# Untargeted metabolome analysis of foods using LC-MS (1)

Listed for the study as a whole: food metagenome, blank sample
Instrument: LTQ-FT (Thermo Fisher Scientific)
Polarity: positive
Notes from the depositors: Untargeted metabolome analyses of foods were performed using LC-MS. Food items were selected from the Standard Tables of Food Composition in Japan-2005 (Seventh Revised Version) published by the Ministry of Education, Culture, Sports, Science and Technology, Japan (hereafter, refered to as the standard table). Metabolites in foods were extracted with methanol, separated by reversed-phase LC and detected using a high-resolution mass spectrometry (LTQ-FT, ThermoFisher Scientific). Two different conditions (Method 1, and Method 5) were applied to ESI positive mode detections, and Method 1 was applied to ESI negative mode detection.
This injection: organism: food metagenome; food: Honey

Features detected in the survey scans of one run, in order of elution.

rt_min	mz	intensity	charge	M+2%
5.01	613.798	9.2e4	-	-
5.01	843.093	9.2e4	-	-
5.01	690.520	9.1e4	-	-
5.01	562.949	8.1e4	-	-
8.57	470.270	2.0e5	1	2
9.40	265.015	9.7e4	-	-
9.40	613.823	9.0e4	-	-
9.45	251.160	9.1e4	-	-
9.48	690.539	1.2e5	-	-
9.48	613.817	1.1e5	-	-
9.48	789.191	8.7e4	-	-
9.51	413.212	1.4e5	1	-
9.51	690.547	9.8e4	-	-
9.54	280.993	3.1e5	1	18
9.54	213.018	1.1e5	-	-
9.54	265.015	1.1e5	1	35
9.54	251.160	1.1e5	1	-
9.54	561.194	9.9e4	-	-
9.54	208.039	9.4e4	-	-
9.54	612.644	9.1e4	-	-
9.57	562.949	1.2e5	-	-
9.57	964.821	1.2e5	-	-
9.57	962.240	1.1e5	-	-
9.57	843.093	1.1e5	-	-
9.57	614.737	9.9e4	-	-
9.57	959.674	9.7e4	-	-
9.57	517.715	9.7e4	-	-
9.57	750.201	9.6e4	-	-
9.57	967.414	8.5e4	-	-
9.57	552.425	8.3e4	-	-
9.57	673.218	8.1e4	-	-
9.60	613.806	1.4e5	-	-
9.60	296.970	1.1e5	-	-
9.60	789.173	1.0e5	-	-
9.60	552.435	8.6e4	-	-
9.60	394.595	8.1e4	-	-
10.19	471.218	4.8e5	1	-
10.19	633.270	1.0e5	1	-
10.23	309.165	7.7e5	1	1
10.27	457.202	2.5e5	1	-
10.30	295.150	3.4e5	-	-
10.36	1136.409	2.2e5	2	-
10.36	1217.435	1.2e5	2	-
10.36	1048.374	9.0e4	2	-
10.39	974.355	3.3e5	2	-
10.39	480.182	1.9e5	1	-
10.39	1129.401	8.2e4	2	-
10.39	967.349	8.0e4	2	-
10.42	893.329	3.2e5	2	-
10.42	1055.382	3.1e5	2	-
10.45	318.129	4.2e5	1	-
10.45	812.302	1.2e5	2	-
10.83	762.668	9.9e4	1	53
10.83	678.706	9.2e4	1	51
10.83	594.745	8.7e4	-	-
10.86	610.719	1.5e5	-	-
10.86	526.757	1.4e5	1	45
10.86	778.641	1.1e5	1	75
10.89	542.731	1.9e5	-	-
10.89	290.847	1.7e5	-	-
10.89	694.680	1.5e5	1	53
10.89	626.692	1.4e5	-	-
10.89	458.770	1.4e5	-	-
10.89	374.808	1.3e5	-	-
10.89	710.654	1.2e5	-	-
10.89	544.729	9.9e4	-	-
10.89	862.603	9.6e4	1	84
10.89	442.796	8.6e4	-	-
10.89	628.690	8.0e4	-	-
11.00	1113.252	1.2e5	1	22
11.00	1275.306	8.4e4	1	31
11.03	1353.396	6.2e5	1	24
11.03	1013.316	1.3e5	1	15
11.03	266.160	8.8e4	-	-
11.03	1337.423	8.3e4	1	-
11.05	1191.272	9.0e4	1	21
11.05	1191.845	8.7e4	1	-
11.08	867.237	1.2e6	1	6
11.08	1029.290	1.2e6	1	14
11.08	1191.343	9.9e5	1	17
11.08	1272.371	1.0e5	2	-
11.08	1175.370	1.0e5	1	17
11.11	851.264	8.3e4	1	-
11.13	1153.388	5.8e5	1	17
11.13	1315.442	1.8e5	1	20
11.13	1135.378	1.7e5	1	19
11.13	381.079	1.4e5	-	-
11.13	1242.438	9.7e4	1	23
11.16	991.334	1.2e6	1	12
11.16	973.324	4.5e5	1	14
11.16	918.330	1.7e5	1	12
11.16	1080.384	1.4e5	1	13
11.16	721.180	1.2e5	1	-
11.19	705.184	8.5e5	1	4
11.19	756.277	1.7e5	1	7
11.19	252.108	1.1e5	-	-
11.23	684.256	8.5e4	1	-
11.26	772.272	3.3e5	1	8
11.26	1123.390	2.2e5	1	15
11.26	742.262	1.6e5	1	-
